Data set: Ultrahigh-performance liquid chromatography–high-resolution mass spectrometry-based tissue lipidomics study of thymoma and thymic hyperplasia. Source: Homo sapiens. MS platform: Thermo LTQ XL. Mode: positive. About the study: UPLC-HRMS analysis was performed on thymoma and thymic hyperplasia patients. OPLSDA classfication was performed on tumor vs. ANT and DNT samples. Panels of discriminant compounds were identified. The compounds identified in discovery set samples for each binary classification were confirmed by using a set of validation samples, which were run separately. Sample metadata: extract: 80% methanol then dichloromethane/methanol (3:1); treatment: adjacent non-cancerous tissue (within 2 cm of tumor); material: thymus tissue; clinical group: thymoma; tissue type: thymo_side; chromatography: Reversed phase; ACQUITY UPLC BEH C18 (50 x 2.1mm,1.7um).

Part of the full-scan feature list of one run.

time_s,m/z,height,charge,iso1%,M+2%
964,588.605,1.6e4,1,43,-
964,693.720,6.4e3,-,-,-
964,972.854,5.8e3,-,-,-
964,851.749,3.4e3,-,-,-
964,517.427,3.0e3,-,-,-
965,842.721,6.7e4,1,55,-
965,946.840,3.6e4,1,70,-
965,791.692,2.8e4,-,-,-
965,852.762,5.3e3,-,-,-
965,878.778,4.9e3,-,-,-
965,250.971,4.0e3,-,-,-
965,111.055,3.2e3,-,-,-
965,316.963,2.9e3,-,-,-
965,197.128,2.8e3,-,-,-
966,752.674,4.1e4,1,36,-
966,710.662,3.3e3,-,-,-
966,129.101,3.1e3,-,-,-
967,880.715,1.3e4,1,67,-
967,808.739,3.3e3,-,-,-
967,117.146,3.1e3,-,-,-
967,436.348,2.7e3,-,-,-
968,102.533,2.7e4,-,-,-
968,102.645,1.5e4,-,-,-
968,908.746,1.1e4,1,67,-
968,1082.833,9.5e3,1,55,-
968,915.679,6.1e3,1,71,-
968,196.752,6.1e3,-,-,-
968,110.594,5.2e3,-,-,-
968,923.834,3.2e3,-,-,-
969,1022.358,1.8e4,1,91,84
969,899.706,1.1e4,1,62,24
969,110.483,6.8e3,-,-,-
969,429.302,2.8e3,-,-,-
970,1156.343,6.5e4,1,111,108
970,125.482,3.4e4,-,-,-
970,125.592,3.3e4,-,-,-
970,125.370,2.9e4,-,-,-
970,944.766,9.6e3,1,89,-
970,972.798,8.7e3,1,76,-
970,1180.322,3.9e3,-,-,-
970,885.754,3.8e3,-,-,-
970,1179.320,3.1e3,-,-,-
971,829.703,1.2e4,1,61,-
971,378.999,8.2e3,-,-,-
971,782.709,4.8e3,-,-,-
972,778.690,6.3e4,1,38,-
972,949.858,5.9e3,1,45,-
972,802.761,5.3e3,-,-,-
972,173.201,4.3e3,-,-,-
972,109.075,3.4e3,-,-,-
972,680.690,3.0e3,-,-,-
972,880.794,2.9e3,-,-,-
972,326.268,2.8e3,-,-,-
973,1058.831,9.6e3,1,53,-
973,894.808,9.5e3,-,-,-
973,808.725,8.6e3,-,-,-
973,884.751,6.7e3,-,-,-
973,847.819,4.3e3,1,82,-
973,352.247,3.6e3,-,-,-
973,964.850,3.5e3,1,60,-
973,857.723,3.0e3,-,-,-
974,221.060,2.7e4,-,-,-
974,117.101,3.2e3,-,-,-
975,832.736,4.3e4,1,41,9
975,948.852,8.1e3,-,-,-
975,830.721,7.0e3,1,85,-
975,922.840,6.5e3,1,64,-
975,722.642,4.2e3,-,-,-
975,694.609,4.1e3,-,-,-
975,166.086,3.3e3,-,-,-
977,804.705,3.4e4,1,44,-
977,974.814,2.5e4,1,62,35
977,910.784,5.8e3,1,52,-
977,884.770,5.3e3,-,-,-
977,118.122,4.5e3,-,-,-
977,882.751,4.5e3,1,56,-
977,871.735,4.1e3,-,-,-
977,698.663,3.0e3,-,-,-
977,260.221,2.8e3,-,-,-
978,740.674,7.1e4,1,32,8
978,768.706,6.8e4,1,37,9
978,196.755,8.2e3,-,-,-
978,856.736,6.5e3,1,59,-
978,925.721,5.9e3,-,-,-
978,771.646,5.3e3,1,65,-
978,899.766,4.3e3,-,-,-
978,823.758,3.2e3,-,-,-
978,162.148,3.2e3,-,-,-
978,105.423,3.1e3,-,-,-
978,889.903,3.1e3,-,-,-
978,722.700,2.9e3,-,-,-
980,797.660,8.2e3,1,46,-
981,823.675,6.5e3,-,-,-
981,824.677,5.6e3,-,-,-
981,844.779,5.3e3,-,-,-
981,724.678,4.7e3,1,44,-
981,123.091,3.7e3,-,-,-
981,359.010,3.5e3,-,-,-
981,813.634,3.1e3,-,-,-
982,849.691,1.3e4,1,56,-
982,865.664,4.4e3,1,75,-
982,198.654,3.9e3,-,-,-
983,224.956,3.4e3,-,-,-
983,692.690,2.8e3,-,-,-
984,1096.374,9.8e3,1,96,75
984,794.705,9.3e3,1,32,-
984,948.775,4.5e3,-,-,-
984,914.776,2.8e3,-,-,-
985,1068.346,4.7e4,1,95,81
985,897.809,1.4e4,1,74,-
985,870.791,1.2e4,1,45,-
985,870.714,9.9e3,1,75,-
985,820.718,9.7e3,-,-,-
985,871.791,7.8e3,1,57,-
985,275.277,3.2e3,-,-,-
985,224.446,3.1e3,-,-,-
986,102.869,6.0e4,-,-,-
986,901.721,3.8e4,1,63,21
986,917.695,1.9e4,1,55,18
986,897.741,1.5e4,1,58,-
986,925.834,1.1e4,-,-,-
986,196.759,1.1e4,-,-,-
986,198.651,7.6e3,-,-,-
986,224.195,5.4e3,2,48,-
986,294.982,5.1e3,-,-,-
986,872.734,4.9e3,-,-,-
986,724.714,4.1e3,-,-,-
986,158.081,3.6e3,-,-,-
986,1100.376,3.2e3,-,-,-
987,946.782,5.6e4,1,59,-
987,875.707,2.7e4,1,67,17
987,975.816,1.2e4,-,-,-
987,891.682,1.1e4,1,60,-
987,954.842,5.3e3,-,-,-
987,938.814,4.9e3,-,-,-
987,236.112,4.5e3,-,-,-
987,429.286,4.2e3,-,-,-
987,938.791,4.1e3,-,-,-
987,217.691,3.8e3,-,-,-
987,965.890,3.5e3,-,-,-
987,738.731,3.2e3,-,-,-
988,1110.864,8.4e3,1,78,-
988,792.731,5.1e3,-,-,-
988,706.704,4.9e3,-,-,-
988,700.624,4.0e3,-,-,-
988,980.859,3.5e3,-,-,-
988,618.170,3.2e3,-,-,-
988,712.679,3.0e3,-,-,-
988,996.324,2.9e3,-,-,-
989,972.798,6.1e3,1,69,-
989,912.782,5.2e3,-,-,-
989,1061.852,3.0e3,-,-,-
990,754.690,4.3e4,1,43,12
990,196.753,9.3e3,-,-,-
990,818.748,3.6e3,-,-,-
990,244.190,3.1e3,-,-,-
990,182.165,3.0e3,-,-,-
990,778.762,3.0e3,-,-,-
991,804.777,8.5e3,1,62,-
992,1086.864,6.6e3,1,55,-
992,112.075,4.3e3,-,-,-
992,849.835,4.2e3,-,-,-
992,812.679,3.1e3,1,83,-
993,886.783,5.9e4,1,45,13
993,116.143,5.7e4,-,-,-
993,860.768,5.6e4,-,-,-
993,884.768,4.6e4,1,57,-
993,912.799,3.3e4,1,50,-
993,862.774,6.3e3,-,-,-
993,158.964,4.8e3,-,-,-
993,785.660,4.6e3,1,51,47
993,850.782,3.8e3,-,-,-
993,124.038,3.7e3,-,-,-
993,340.924,3.1e3,-,-,-
993,146.173,3.1e3,-,-,-
994,105.424,1.2e4,-,-,-
994,953.752,4.7e3,1,64,-
994,738.695,3.6e3,-,-,-
994,572.486,3.2e3,-,-,-
994,708.721,3.2e3,-,-,-
995,105.648,2.5e4,-,-,-
995,105.759,1.2e4,-,-,-
995,927.736,1.1e4,1,62,22
995,811.675,5.1e3,-,-,-
995,979.832,4.4e3,-,-,-
996,102.533,4.5e4,-,-,-
996,102.645,2.7e4,-,-,-
996,861.771,2.7e4,1,19,-
996,943.710,6.9e3,1,55,-
996,1002.845,5.0e3,-,-,-
996,338.341,4.9e3,-,-,-
996,618.188,3.2e3,-,-,-
996,965.917,2.9e3,-,-,-
997,102.129,5.5e3,-,-,-
997,121.125,4.7e3,-,-,-
997,1117.884,4.3e3,-,-,-
997,1172.393,4.1e3,1,88,-
998,1142.363,1.8e4,1,110,97
998,798.744,6.0e3,-,-,-
998,799.677,4.4e3,1,56,-
999,851.708,2.1e4,1,43,-
999,846.707,1.3e4,-,-,-
999,825.692,1.2e4,1,55,-
999,867.683,8.0e3,-,-,-
999,1170.398,6.4e3,-,-,-
1001,847.786,1.8e4,-,-,-
1001,103.204,7.5e3,-,-,-
1001,211.691,6.0e3,-,-,-
1001,176.106,4.2e3,-,-,-
1002,196.757,3.0e4,-,-,-
1002,899.849,1.1e4,-,-,-
1002,942.811,6.9e3,-,-,-
1003,224.699,1.8e4,-,-,-
1003,273.493,1.8e4,-,-,-
1003,855.736,1.6e4,-,-,-
1003,198.644,1.5e4,-,-,-
1003,198.640,1.4e4,-,-,-
1003,873.892,1.4e4,-,-,-
1003,218.446,1.4e4,-,-,-
1003,913.792,1.2e4,-,-,-
1003,224.949,1.1e4,-,-,-
1003,900.681,9.8e3,-,-,-
1003,198.652,9.3e3,-,-,-
1003,225.202,9.0e3,-,-,-
1003,930.840,8.4e3,-,-,-
1003,873.031,8.2e3,-,-,-
1003,221.411,7.9e3,-,-,-
1003,939.810,7.7e3,-,-,-
1003,218.138,7.6e3,-,-,-
1003,873.083,7.6e3,-,-,-
1003,982.875,7.2e3,-,-,-
1003,196.676,6.4e3,-,-,-
1003,875.754,5.6e3,-,-,-
1003,1111.641,4.6e3,-,-,-
1004,877.722,7.2e4,1,57,23
1004,873.732,5.4e4,1,35,-
1004,903.736,4.4e4,1,82,22
1004,876.775,3.5e4,-,-,-
1004,196.754,3.0e4,-,-,-
1004,218.195,2.8e4,2,23,-
1004,849.755,2.5e4,-,-,-
1004,100.313,2.4e4,-,-,-
1004,919.711,2.1e4,1,57,-
1004,823.741,1.7e4,-,-,-
1004,900.706,1.7e4,-,-,-
1004,429.300,1.4e4,-,-,-
1004,901.758,1.3e4,-,-,-
1004,924.772,1.1e4,-,-,-
1004,873.611,1.1e4,-,-,-
1004,1142.278,8.0e3,-,-,-
1004,873.068,7.7e3,2,107,-
1004,198.638,7.4e3,-,-,-
1004,196.837,6.9e3,-,-,-
1004,218.320,6.4e3,-,-,-
1004,868.686,6.0e3,-,-,-
1004,304.299,4.7e3,-,-,-
1004,853.717,4.5e3,-,-,-
1004,281.326,4.2e3,-,-,-
1004,872.705,3.9e4,1,78,-
1004,893.695,3.5e4,1,57,20
1004,283.741,2.1e4,-,-,-
1004,872.678,2.0e4,-,-,-
1004,873.703,2.0e4,-,-,-
1004,956.859,1.5e4,1,44,-
1004,926.770,1.4e4,-,-,-
1004,910.782,6.9e3,1,62,-
1004,144.065,5.2e3,-,-,-
1004,198.635,4.7e3,-,-,-
1004,752.710,3.7e3,-,-,-
1005,198.647,1.6e4,-,-,-
1005,902.832,1.2e4,-,-,-
1005,137.045,1.0e4,-,-,-
1005,618.183,8.0e3,-,-,-
1005,684.199,6.6e3,-,-,-
1005,916.791,5.7e3,-,-,-
1005,133.105,3.8e3,-,-,-
1006,955.848,1.3e4,-,-,-
1007,812.758,6.8e3,-,-,-
1007,244.190,3.0e3,-,-,-
1008,187.126,5.7e3,-,-,-
1008,118.122,4.0e3,-,-,-
1008,196.759,3.9e3,-,-,-
1008,228.149,3.9e3,-,-,-
1008,610.181,3.6e3,-,-,-
1009,836.749,1.2e4,-,-,-
1009,318.942,5.7e3,-,-,-
1009,388.340,5.4e3,-,-,-
1009,734.735,4.9e3,-,-,-
1009,122.096,4.6e3,-,-,-
1009,114.091,4.2e3,-,-,-
1009,596.594,3.5e3,-,-,-
1010,105.648,3.1e4,-,-,-
1010,105.759,1.7e4,-,-,-
1010,143.154,6.0e3,-,-,-
1010,955.766,5.8e3,1,68,-
1010,925.773,4.9e3,-,-,-
1010,265.007,4.6e3,-,-,-
1010,952.869,4.5e3,-,-,-
1010,865.790,4.3e3,-,-,-
1010,272.937,4.2e3,-,-,-
1010,840.709,4.2e3,-,-,-
1010,228.989,3.9e3,-,-,-
1010,971.742,3.5e3,-,-,-
1011,102.757,7.0e4,-,-,-
1011,102.869,4.3e4,-,-,-
1011,105.872,2.7e4,-,-,-
1011,976.829,2.2e4,-,-,-
1011,105.983,1.3e4,-,-,-
1011,955.837,1.1e4,-,-,-
1011,196.754,9.8e3,-,-,-
1011,945.726,7.2e3,1,58,-
1011,1004.860,6.5e3,1,58,-
1011,927.791,5.6e3,-,-,-
1011,865.722,5.2e3,1,64,-
1011,162.148,3.5e3,-,-,-
1011,121.127,3.2e3,-,-,-
1012,912.798,2.3e4,1,65,-
1012,171.185,7.5e3,-,-,-
1012,134.986,5.3e3,-,-,-
1012,158.964,4.7e3,-,-,-
1012,813.693,4.6e3,-,-,-
1012,464.371,4.1e3,-,-,-
1012,250.972,4.1e3,-,-,-
1012,522.594,3.8e3,-,-,-
1012,194.060,3.8e3,-,-,-
1012,307.054,3.7e3,-,-,-
1012,119.089,3.5e3,-,-,-
1012,891.736,3.2e3,-,-,-
1013,324.216,6.1e4,-,-,-
1013,436.340,4.2e4,1,19,-
1013,929.752,1.3e4,1,62,-
1013,940.828,1.2e4,-,-,-
1013,158.117,4.9e3,-,-,-
1013,852.805,4.8e3,-,-,-
1013,416.372,4.0e3,-,-,-
1015,826.775,9.0e3,-,-,-
1015,194.117,4.1e3,-,-,-
1016,186.148,3.6e3,-,-,-
1017,822.779,8.3e3,-,-,-
1018,900.892,3.2e4,1,69,60
1018,900.937,1.3e4,-,-,-
1018,900.631,1.1e4,-,-,-
1018,901.928,9.6e3,-,-,-
1019,875.869,4.8e4,1,39,-
1019,901.849,4.3e4,-,-,-
1019,198.648,1.8e4,-,-,-
1019,198.642,1.6e4,-,-,-
1019,218.824,1.5e4,-,-,-
1019,875.589,1.5e4,3,169,-
1019,221.915,1.3e4,-,-,-
1019,918.807,1.1e4,-,-,-
1019,874.479,1.0e4,2,160,-
1019,601.482,1.0e4,-,-,-
1019,875.976,1.0e4,-,-,-
1019,241.476,9.2e3,-,-,-
1019,175.163,7.7e3,-,-,-
1019,524.430,7.4e3,-,-,-
1020,103.316,5.9e4,-,-,-
1020,902.780,4.7e4,1,44,-
1020,218.699,4.3e4,2,20,-
1020,904.842,3.3e4,-,-,-
1020,849.747,3.1e4,-,-,-
1020,273.493,2.9e4,-,-,-
1020,225.203,2.4e4,2,46,-
1020,904.798,2.3e4,-,-,-
1020,218.950,2.3e4,-,-,-
1020,198.645,2.3e4,-,-,-
1020,874.545,2.0e4,2,78,-
1020,794.578,1.7e4,-,-,-
1020,957.863,1.5e4,1,77,-
1020,875.038,1.5e4,-,-,-
1020,225.453,1.5e4,-,-,-
1020,874.414,1.5e4,1,77,-
1020,874.507,1.4e4,-,-,-
1020,875.617,1.3e4,-,-,-
1020,874.493,1.2e4,2,121,-
1020,212.195,1.2e4,-,-,-
1020,852.775,1.2e4,-,-,-
1020,827.708,1.0e4,-,-,-
1020,941.825,9.7e3,-,-,-
1020,883.768,8.6e3,-,-,-
1020,212.446,8.4e3,-,-,-
1020,198.658,7.0e3,-,-,-
1020,360.361,6.9e3,-,-,-
1020,867.324,6.6e3,-,-,-
1020,198.639,5.5e3,-,-,-
1020,755.179,5.5e3,-,-,-
1020,222.038,5.4e3,-,-,-
1021,196.755,4.9e4,-,-,-
1021,905.751,4.2e4,1,83,29
1021,283.741,4.1e4,-,-,-
1021,875.724,3.4e4,1,39,-
1021,895.712,3.1e4,1,73,25
1021,198.650,2.8e4,-,-,-
1021,875.675,2.5e4,-,-,-
1021,875.893,2.3e4,-,-,-
1021,921.727,2.2e4,1,58,-
1021,875.118,1.8e4,2,98,-
1021,874.521,1.7e4,2,80,-
1021,875.963,1.4e4,-,-,-
